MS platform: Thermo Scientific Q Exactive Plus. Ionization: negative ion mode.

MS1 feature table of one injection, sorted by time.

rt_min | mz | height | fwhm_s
0.14 | 88.9882 | 5.9e5 | 4
0.20 | 88.9881 | 6.6e5 | 5
0.32 | 91.0038 | 1.5e5 | 20
0.38 | 88.9882 | 7.0e5 | 10
0.44 | 88.9882 | 6.3e5 | 3
0.47 | 121.0296 | 1.9e5 | 9
0.47 | 91.0038 | 1.6e5 | 3
0.54 | 88.9882 | 6.7e5 | 2
0.58 | 88.9882 | 6.8e5 | 6
0.58 | 121.0296 | 1.9e5 | 10
0.59 | 112.9858 | 4.8e5 | 5
0.59 | 88.0041 | 9.1e4 | 5
0.61 | 273.1938 | 3.2e5 | 2
0.61 | 828.4587 | 1.5e5 | 2
0.63 | 175.9689 | 4.6e5 | 6
0.63 | 191.9466 | 1.6e5 | 6
0.63 | 275.9066 | 1.0e5 | 2
0.65 | 615.9017 | 7.1e5 | 4
0.65 | 586.9057 | 6.9e5 | 3
0.65 | 730.8804 | 6.2e5 | 3
0.65 | 262.9304 | 1.9e5 | 5
0.65 | 426.8835 | 1.7e5 | 4
0.65 | 203.0051 | 1.1e5 | 3
0.66 | 745.8593 | 9.9e5 | 4
0.66 | 474.9227 | 9.0e5 | 4
0.66 | 473.9262 | 9.0e5 | 4
0.66 | 614.9005 | 8.9e5 | 4
0.66 | 616.8990 | 8.4e5 | 3
0.66 | 588.9040 | 5.9e5 | 4
0.66 | 587.9066 | 5.7e5 | 3
0.66 | 131.9846 | 5.6e5 | 6
0.66 | 358.9448 | 5.3e5 | 4
0.66 | 860.8885 | 4.3e5 | 3
0.66 | 728.8808 | 3.4e5 | 3
0.66 | 729.8817 | 3.4e5 | 3
0.66 | 859.8900 | 3.3e5 | 3
0.66 | 803.8721 | 3.0e5 | 3
0.66 | 1105.7996 | 2.8e5 | 3
0.66 | 802.8721 | 2.4e5 | 3
0.66 | 974.8567 | 2.4e5 | 3
